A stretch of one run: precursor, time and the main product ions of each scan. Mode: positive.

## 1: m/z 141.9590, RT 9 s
mz = np.array([79.0181, 88.0233, 70.0130, 84.9599, 56.9653, 120.0240, 102.9705, 113.9640, 72.9375])
intensity = np.array([9999, 4729, 1490, 1330, 802, 334, 313, 219, 207])

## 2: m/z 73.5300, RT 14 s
mz = np.array([58.0657, 59.0735, 56.0500, 56.9653, 57.0340, 59.5217, 57.0706, 53.4258, 56.0581, 52.2491])
intensity = np.array([9999, 8886, 2198, 441, 422, 341, 319, 281, 276, 263])

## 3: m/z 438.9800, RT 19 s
mz = np.array([403.0083, 135.0034, 404.0115, 381.0284, 154.9695, 80.9481, 199.9915, 62.9822, 258.9807, 164.9304, 255.0331])
intensity = np.array([9999, 1199, 1025, 1025, 844, 554, 526, 478, 288, 251, 246])

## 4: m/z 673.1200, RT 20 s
mz = np.array([337.0623, 315.0804, 381.0265, 338.0657, 204.0250, 316.0837, 199.9915, 203.0775, 279.0568, 382.0300, 359.0442, 203.0535, 132.0037, 247.0669, 182.0429, 403.0081, 673.1177, 135.0033, 255.0331, 138.0532, 221.0873, 104.1072, 257.0750, 217.0562, 396.9915])
intensity = np.array([9999, 8114, 3112, 1197, 979, 918, 873, 483, 475, 415, 388, 362, 341, 338, 289, 275, 265, 263, 249, 246, 216, 212, 207, 205, 203])

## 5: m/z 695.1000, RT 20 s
mz = np.array([359.0443, 315.0803, 337.0623, 269.0487, 403.0082, 204.0249, 203.0534, 360.0478, 199.9915, 287.0593, 316.0837, 203.0775, 338.0655, 695.0988, 301.0388, 80.9481, 279.0569, 104.1072, 132.0037, 138.0531, 255.0332, 396.9915, 257.0488, 280.0925, 315.0550, 182.0429, 381.0283, 191.0408])
intensity = np.array([9999, 8158, 7416, 3183, 2983, 1715, 1338, 1254, 1147, 1102, 944, 878, 861, 748, 673, 673, 669, 657, 616, 601, 424, 420, 415, 393, 382, 359, 359, 358])

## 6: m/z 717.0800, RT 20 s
mz = np.array([315.0803, 359.0442, 381.0267, 203.0535, 199.9915, 403.0081, 269.0488, 337.0624, 203.0775, 204.0252, 316.0839, 255.0332, 132.0037, 717.0807, 80.9481, 337.0362, 191.0411, 382.0297, 135.0033, 287.0591, 146.0192, 138.0532, 62.9822, 315.0548, 360.0477, 96.9220, 175.0460, 301.0388])
intensity = np.array([9999, 5576, 4287, 3730, 3181, 2739, 2563, 2485, 1493, 1244, 1188, 1083, 917, 900, 893, 821, 788, 782, 773, 771, 755, 684, 667, 661, 629, 615, 583, 529])

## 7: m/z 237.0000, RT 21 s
mz = np.array([132.9878, 236.9985, 103.0133, 62.9822, 147.0033, 102.0552, 172.9528, 156.9875, 80.9481, 131.0085, 103.0585, 159.0655, 180.9044, 176.0663, 169.9863, 180.8950, 133.9912, 195.0040, 161.0639, 174.9917, 190.9636, 154.9419, 218.9879, 174.9985, 195.9687, 193.0028, 190.9937, 56.0500])
intensity = np.array([9999, 2607, 2208, 1213, 985, 671, 666, 505, 464, 457, 428, 414, 389, 353, 352, 330, 311, 275, 265, 252, 249, 247, 240, 236, 235, 235, 211, 204])

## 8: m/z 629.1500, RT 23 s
mz = np.array([337.0623, 315.0802, 338.0659, 204.0248, 279.0566, 203.0774, 247.0667, 132.0036, 316.0836])
intensity = np.array([9999, 1689, 1200, 731, 375, 352, 255, 208, 208])

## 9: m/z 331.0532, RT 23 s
mz = np.array([331.0553, 287.0553, 243.0655, 225.0549, 56.9653, 305.0659, 269.0448, 199.0762, 261.0761, 164.0232, 217.0863, 288.0587, 201.0555, 125.1077, 142.0179, 231.0654, 244.0693, 251.0343, 144.0336, 181.0651, 172.0284, 200.0239, 226.0583, 245.0450, 213.0555, 166.9630, 156.0336, 164.9208])
intensity = np.array([9999, 5995, 4272, 3889, 2347, 2112, 2064, 1214, 1009, 735, 637, 632, 550, 526, 505, 448, 443, 427, 410, 392, 383, 379, 369, 316, 311, 304, 303, 283])

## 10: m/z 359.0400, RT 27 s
mz = np.array([359.0443, 269.0488, 199.9914, 287.0593, 204.0249, 301.0387, 132.0037, 62.9822, 255.0331, 257.0488, 315.0540, 138.0531, 134.0193, 270.0523, 146.0193, 226.0065, 160.0347, 189.0617, 283.0281, 243.0330, 271.0647, 175.0458, 341.0338, 178.0093, 313.0391, 288.0633, 205.0279])
intensity = np.array([9999, 5239, 1864, 1550, 1442, 1167, 878, 873, 840, 770, 424, 403, 402, 401, 396, 317, 231, 205, 171, 164, 160, 152, 150, 145, 142, 134, 109])

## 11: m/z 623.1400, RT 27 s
mz = np.array([331.0451, 287.0553, 243.0655, 225.0549, 305.0660, 332.0486, 269.0445, 315.0804, 288.0588, 349.0562, 261.0761, 199.0762, 257.0749, 56.9653, 231.0656, 217.0860])
intensity = np.array([9999, 3994, 2192, 1606, 1595, 1250, 1044, 758, 550, 435, 432, 397, 295, 260, 247, 233])

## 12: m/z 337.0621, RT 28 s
mz = np.array([337.0622, 204.0248, 132.0036, 279.0566, 203.0775, 175.0458, 247.0667, 138.0531, 146.0192, 217.0562, 178.0090, 221.0875, 233.0511, 62.9821, 261.0459, 160.0346, 164.0295, 235.0668, 205.0282, 221.0512, 189.0616, 72.0811, 182.0427, 280.0602, 293.0726, 265.0645, 204.0807, 61.9743])
intensity = np.array([9999, 2722, 1603, 1510, 1427, 770, 693, 637, 597, 591, 572, 561, 556, 345, 310, 276, 237, 175, 174, 171, 162, 158, 149, 126, 120, 114, 107, 103])

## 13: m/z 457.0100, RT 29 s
mz = np.array([337.0622, 359.0449, 338.0658, 204.0249, 269.0487, 279.0566, 132.0037, 203.0775, 360.0486, 210.0506, 233.0510, 247.0668, 138.0534, 175.0457, 146.0190, 287.0592, 221.0875, 199.9914])
intensity = np.array([9999, 3632, 1188, 1112, 743, 586, 522, 432, 430, 358, 276, 267, 249, 237, 228, 228, 217, 213])

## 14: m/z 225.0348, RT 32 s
mz = np.array([104.9926, 90.9767, 116.9927, 84.9599, 164.9208, 162.0075, 203.0109, 163.0027, 161.9697, 142.9390, 212.0158, 143.9974, 209.0538, 113.9640, 160.9290, 62.9821, 135.0034, 158.9641, 112.0507, 155.9749, 114.9566, 141.9590, 115.9643, 72.9374, 116.9722, 197.0540, 116.0709, 102.9705])
intensity = np.array([9999, 5595, 1683, 1670, 1648, 1356, 1149, 1090, 963, 907, 764, 744, 722, 609, 606, 519, 475, 378, 367, 354, 324, 294, 277, 273, 266, 254, 244, 229])

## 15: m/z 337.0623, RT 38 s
mz = np.array([337.0623, 204.0249, 132.0037, 279.0566, 203.0775, 175.0458, 247.0667, 138.0531, 217.0562, 178.0090, 233.0513, 221.0875, 146.0192, 164.0295, 62.9822, 261.0460, 160.0347, 235.0666, 205.0283, 317.0562, 221.0510, 72.0811, 280.0606, 189.0615, 80.9481, 182.0430, 293.0727, 204.0804])
intensity = np.array([9999, 2433, 1715, 1554, 1363, 721, 684, 648, 644, 606, 529, 500, 486, 364, 357, 328, 255, 214, 189, 166, 162, 147, 147, 119, 118, 118, 112, 111])

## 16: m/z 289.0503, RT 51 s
mz = np.array([261.0550, 90.9767, 279.0658, 249.0615, 84.9600, 192.0336, 220.9349, 262.0581, 56.9653, 215.0496, 192.9114, 164.9211, 248.9011, 217.0651, 280.0685, 174.0230, 243.0443, 235.0757, 266.9108, 284.0714, 85.0286, 222.0439, 210.9218, 289.0500, 220.0283, 220.9062, 189.0250])
intensity = np.array([9999, 5390, 3691, 2536, 1465, 1006, 967, 943, 839, 796, 774, 651, 622, 586, 575, 558, 548, 489, 298, 289, 282, 271, 264, 248, 231, 208, 203])

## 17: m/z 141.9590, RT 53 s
mz = np.array([79.0181, 88.0233, 70.0129, 84.9599, 56.9653, 120.0240])
intensity = np.array([9999, 4580, 1503, 984, 799, 249])

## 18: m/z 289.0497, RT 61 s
mz = np.array([261.0550, 279.0656, 249.0614, 192.0339, 262.0587, 90.9768, 215.0498, 56.9653, 84.9599, 284.0709, 174.0230, 243.0442, 217.0652, 280.0694, 233.0603, 248.9007, 220.0285, 235.0759, 207.0209, 192.9115, 266.9114, 220.9349, 289.0496, 132.0813, 222.0444, 85.0286])
intensity = np.array([9999, 3659, 2419, 1398, 1383, 1194, 962, 951, 833, 741, 696, 603, 598, 485, 438, 413, 397, 340, 337, 330, 310, 278, 251, 242, 229, 220])

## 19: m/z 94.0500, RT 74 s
mz = np.array([71.0294, 80.0346, 72.0282, 67.0546, 81.0334, 62.0242])
intensity = np.array([9999, 2461, 1628, 677, 407, 329])

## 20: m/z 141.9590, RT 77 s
mz = np.array([79.0181, 88.0233, 70.0130, 56.9653, 84.9599, 120.0240])
intensity = np.array([9999, 4526, 1551, 780, 776, 244])

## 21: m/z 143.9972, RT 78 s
mz = np.array([79.0181, 88.0233, 84.9599, 70.0129, 56.9653, 99.0442, 122.0196, 102.9704, 120.9812, 81.0145, 85.0285, 127.0394, 71.0495, 120.0239, 98.0966, 98.0602, 90.0197, 97.0286])
intensity = np.array([9999, 5180, 4599, 1559, 1373, 1357, 1038, 1033, 484, 436, 423, 336, 326, 286, 211, 207, 206, 206])

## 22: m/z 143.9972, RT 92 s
mz = np.array([79.0181, 88.0233, 84.9599, 70.0129, 56.9653, 122.0196, 99.0442, 102.9705, 81.0145, 90.0197, 85.0285, 120.9812])
intensity = np.array([9999, 4611, 2106, 1600, 1271, 757, 715, 483, 433, 235, 208, 206])

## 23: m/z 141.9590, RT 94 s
mz = np.array([79.0181, 88.0233, 70.0129, 56.9653, 84.9599])
intensity = np.array([9999, 3884, 1632, 804, 304])

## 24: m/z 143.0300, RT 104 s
mz = np.array([79.0181, 88.0233, 70.0129, 56.9653, 84.9598])
intensity = np.array([9999, 4084, 1661, 962, 907])

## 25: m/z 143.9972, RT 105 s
mz = np.array([79.0181, 88.0232, 70.0129, 84.9598, 56.9653, 122.0195, 99.0442, 81.0145, 102.9704, 90.0196])
intensity = np.array([9999, 4467, 1642, 1344, 1343, 669, 542, 448, 265, 218])

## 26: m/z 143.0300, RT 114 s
mz = np.array([79.0181, 88.0233, 70.0129, 56.9653, 84.9599])
intensity = np.array([9999, 4123, 1576, 1000, 446])

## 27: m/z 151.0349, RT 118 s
mz = np.array([87.0042, 88.0233, 88.0044, 97.0098, 113.9641, 128.0197, 97.0287, 79.0181, 111.0205, 131.9748, 100.0245, 110.0203, 96.0095, 56.9653, 115.9646, 89.0021, 111.9686, 86.0259, 146.0302, 100.0140, 77.9990, 133.9750, 138.9807, 134.0605, 105.0036, 129.9795, 99.0142, 95.0311])
intensity = np.array([9999, 6762, 4550, 4148, 2827, 2729, 2420, 2097, 2014, 1877, 1433, 1310, 1225, 1021, 944, 926, 921, 821, 813, 788, 757, 735, 682, 654, 641, 601, 586, 583])

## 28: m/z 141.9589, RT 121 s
mz = np.array([79.0181, 88.0232, 70.0129, 56.9653])
intensity = np.array([9999, 4382, 1582, 828])

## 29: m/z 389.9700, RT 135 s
mz = np.array([149.0238, 291.9738, 132.0038, 345.9843, 146.0195, 301.9944, 71.0859, 90.9768, 279.0046, 389.9740, 57.0705, 82.9450, 273.9618, 149.8993, 251.9935, 304.9798, 302.9980, 123.8872, 125.8857, 75.8909, 85.0064])
intensity = np.array([9999, 2098, 2079, 1756, 1442, 1288, 1276, 673, 627, 443, 389, 378, 378, 365, 339, 333, 324, 295, 280, 266, 229])

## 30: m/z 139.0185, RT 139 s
mz = np.array([56.9653, 74.0968, 98.9844, 116.9665, 114.0893, 97.9915, 113.9641, 116.9722, 72.9375, 94.0653, 113.1076, 116.0023, 122.0606, 99.0555, 111.0556, 110.0604, 97.0651, 95.0857, 112.0397, 94.0402, 131.9749, 121.0401, 72.0447, 112.0761])
intensity = np.array([9999, 5502, 843, 841, 595, 593, 497, 403, 380, 375, 355, 342, 326, 267, 266, 263, 256, 245, 239, 228, 211, 203, 203, 201])

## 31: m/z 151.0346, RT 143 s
mz = np.array([87.0042, 88.0233, 88.0044, 113.9641, 97.0097, 97.0286, 131.9748, 111.0205, 79.0182, 128.0197, 110.0204, 96.0095, 77.9990, 111.9688, 100.0245, 115.9645, 99.0142, 56.9653, 86.0259, 89.0022, 100.0141, 133.9754, 105.0036, 138.9806, 77.0131, 60.0449, 98.0075, 129.9796])
intensity = np.array([9999, 6537, 3481, 3344, 2690, 2116, 2055, 1534, 1481, 1376, 1186, 1122, 864, 740, 731, 699, 663, 557, 544, 508, 482, 456, 442, 426, 403, 393, 340, 329])

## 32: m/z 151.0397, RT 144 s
mz = np.array([87.0042, 88.0233, 88.0044, 113.9641, 97.0098, 131.9748, 97.0287, 111.0206, 128.0197, 79.0182, 110.0204, 96.0095, 77.9990, 115.9645, 100.0245, 138.9807, 111.9687, 100.0140, 56.9653, 89.0023, 77.0131, 95.0310, 86.0258, 133.9752, 105.0038, 99.0140, 98.0076, 107.0492])
intensity = np.array([9999, 5507, 3801, 2910, 2217, 1719, 1606, 1559, 1290, 1274, 1204, 1189, 737, 724, 699, 575, 513, 503, 470, 461, 429, 426, 415, 405, 404, 402, 397, 353])

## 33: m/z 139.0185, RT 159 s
mz = np.array([56.9653, 74.0967, 98.9843, 116.9665, 97.9915, 114.0894, 113.9641, 116.9723, 72.9375, 94.0653, 116.0022, 113.1076, 131.9750, 99.0555, 111.0556, 95.0857, 97.0650, 112.0761, 122.0605, 112.0397, 121.0402, 110.0604, 94.0402, 98.0602, 83.0494])
intensity = np.array([9999, 4797, 897, 585, 571, 561, 524, 482, 464, 464, 452, 403, 362, 361, 332, 283, 280, 263, 259, 257, 250, 234, 231, 223, 217])

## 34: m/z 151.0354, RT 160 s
mz = np.array([87.0042, 88.0233, 113.9641, 88.0044, 97.0097, 131.9748, 110.0204, 97.0287, 111.0205, 79.0182, 96.0094, 77.9990, 128.0196, 115.9645, 99.0141, 111.9686, 89.0021, 100.0140, 133.9752, 138.9806, 56.9653, 100.0245, 98.0074, 95.0310, 86.0259, 129.9796, 86.0066, 70.9421])
intensity = np.array([9999, 4831, 3232, 2693, 2060, 1954, 1883, 1661, 1544, 1154, 1086, 895, 738, 657, 611, 477, 458, 436, 430, 387, 369, 340, 336, 328, 327, 264, 249, 239])

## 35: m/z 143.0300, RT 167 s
mz = np.array([79.0182, 88.0233, 70.0130, 56.9654, 102.0341])
intensity = np.array([9999, 3955, 1562, 990, 293])

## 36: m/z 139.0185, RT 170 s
mz = np.array([56.9654, 74.0968, 98.9844, 100.0759, 97.9916, 113.9642, 99.0556, 116.9666, 114.0894, 72.9375, 116.9723, 116.0025, 113.1077, 94.0653, 83.0494, 111.0556, 131.9748, 110.0605, 122.0607, 97.0652, 112.0397, 121.0402, 112.0762, 98.0715, 98.0601, 82.0654, 113.0348])
intensity = np.array([9999, 4970, 883, 728, 692, 557, 481, 481, 453, 391, 387, 359, 349, 331, 327, 319, 303, 290, 283, 266, 255, 255, 250, 246, 245, 243, 207])

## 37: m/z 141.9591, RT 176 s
mz = np.array([79.0181, 88.0233, 70.0130, 56.9653, 102.0341])
intensity = np.array([9999, 3913, 1720, 942, 336])

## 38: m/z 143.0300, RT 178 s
mz = np.array([79.0181, 88.0233, 70.0130, 56.9653, 102.0341])
intensity = np.array([9999, 3842, 1728, 1014, 362])

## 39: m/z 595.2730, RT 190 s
mz = np.array([554.2470, 555.2506, 536.2379, 345.1765, 344.1730, 572.2578, 556.2468, 518.2263, 595.2739, 537.2412, 343.1657, 184.0741])
intensity = np.array([9999, 3269, 1147, 1011, 761, 568, 484, 464, 458, 425, 381, 227])

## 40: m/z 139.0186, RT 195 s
mz = np.array([56.9654, 74.0968, 97.9916, 98.9844, 116.9723, 113.9641, 114.0894, 99.0555, 116.0024, 97.0650, 116.9666, 72.9375, 121.0401, 98.0715, 111.0556, 94.0653, 94.0402, 131.9749, 112.0397, 98.0603, 112.0760, 113.1077, 122.0606])
intensity = np.array([9999, 4987, 666, 657, 547, 524, 385, 384, 379, 365, 360, 356, 303, 289, 271, 270, 253, 252, 247, 237, 234, 234, 223])

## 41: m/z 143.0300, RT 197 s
mz = np.array([79.0182, 88.0233, 70.0130, 56.9653, 102.0341])
intensity = np.array([9999, 3850, 1750, 1146, 369])

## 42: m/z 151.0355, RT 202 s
mz = np.array([87.0043, 88.0234, 88.0045, 113.9641, 97.0098, 111.0206, 131.9749, 110.0204, 97.0287, 79.0182, 96.0095, 77.9990, 115.9645, 128.0199, 99.0141, 56.9654, 100.0142, 89.0022, 133.9753, 98.0076, 138.9808, 86.0259, 95.0312, 112.0184, 111.0557, 100.0246, 110.0718, 109.0764])
intensity = np.array([9999, 4340, 3593, 3401, 2563, 2312, 1970, 1841, 1584, 1323, 1232, 767, 751, 744, 726, 513, 483, 483, 414, 411, 370, 320, 311, 289, 285, 283, 257, 253])

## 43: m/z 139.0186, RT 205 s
mz = np.array([56.9654, 74.0968, 98.9844, 114.0894, 97.9916, 113.9642, 116.9723, 72.9375, 98.0715, 121.0401, 98.0604, 111.0557, 113.1076, 131.9749, 116.0024, 99.0556, 94.0654, 116.9667, 110.0606, 97.0650, 112.0397, 97.0399, 97.0763, 122.0604])
intensity = np.array([9999, 7748, 1783, 857, 729, 603, 590, 564, 446, 419, 417, 413, 407, 371, 351, 348, 344, 307, 266, 247, 222, 218, 210, 207])

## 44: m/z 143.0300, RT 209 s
mz = np.array([79.0181, 88.0233, 70.0129, 56.9653, 102.0341])
intensity = np.array([9999, 3850, 1830, 1149, 401])

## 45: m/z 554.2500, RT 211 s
mz = np.array([554.2465, 184.0741, 148.0044, 104.1073, 536.2375, 500.2141, 522.4858, 511.4561, 131.9577, 221.2263, 203.8988, 184.8510, 307.9999, 141.9563, 69.1028])
intensity = np.array([9999, 1149, 524, 507, 452, 431, 312, 290, 284, 272, 269, 253, 245, 234, 197])

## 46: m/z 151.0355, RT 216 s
mz = np.array([87.0042, 88.0044, 88.0233, 113.9640, 111.0205, 97.0097, 110.0203, 131.9747, 79.0181, 97.0286, 115.9644, 96.0095, 77.9990, 99.0141, 89.0021, 133.9752, 100.0141, 128.0197, 98.0075, 112.0183, 95.0311, 138.9808, 56.9653, 111.9686, 86.0259, 100.0290, 110.0716, 78.9992])
intensity = np.array([9999, 4170, 4021, 3569, 2834, 2507, 2019, 1593, 1139, 1127, 1030, 957, 854, 664, 590, 577, 572, 516, 457, 446, 388, 386, 329, 309, 283, 260, 253, 229])

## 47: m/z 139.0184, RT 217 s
mz = np.array([56.9653, 74.0967, 98.9843, 116.9723, 113.9640, 72.9374, 97.9915, 114.0893, 121.0400, 99.0554, 113.1076, 98.0714, 98.0603, 116.0022, 131.9748, 111.0556, 94.0653, 112.0395, 97.0398, 122.0718, 97.0761, 97.0650])
intensity = np.array([9999, 6293, 1208, 733, 659, 620, 590, 563, 456, 453, 426, 417, 345, 337, 333, 327, 276, 248, 242, 240, 210, 206])

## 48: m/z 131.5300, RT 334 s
mz = np.array([87.0043, 113.9641, 88.0044, 97.0098, 89.0022, 110.0204, 111.0206, 115.9645, 96.0095, 98.0075, 77.9991, 112.0182, 86.0967, 117.9599, 99.0142, 86.0603, 72.9375])
intensity = np.array([9999, 4069, 3999, 2375, 1448, 1387, 1368, 1124, 1108, 896, 773, 662, 606, 510, 495, 386, 211])

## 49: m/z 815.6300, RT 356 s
mz = np.array([184.0740, 86.0966, 185.0773, 125.0003, 186.0781, 60.0813])
intensity = np.array([9999, 1209, 1171, 534, 300, 285])

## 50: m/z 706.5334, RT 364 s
mz = np.array([184.0740, 185.0774, 86.0966, 186.0782, 125.0003, 60.0813])
intensity = np.array([9999, 1394, 1241, 572, 545, 289])

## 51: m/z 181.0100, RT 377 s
mz = np.array([116.9722, 139.9884, 118.9677, 148.9621, 140.9963, 141.9838, 171.9782, 98.9614, 113.9641, 57.9354, 125.9726, 140.0824, 150.9573, 98.0476, 140.9915])
intensity = np.array([9999, 9213, 1894, 1467, 1186, 850, 792, 686, 653, 563, 443, 438, 294, 280, 240])

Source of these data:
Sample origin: Mus musculus
Mass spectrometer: Q Exactive
Preparation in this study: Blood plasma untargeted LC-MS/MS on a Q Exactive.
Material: blood plasma
Time: 10 weeks
Project: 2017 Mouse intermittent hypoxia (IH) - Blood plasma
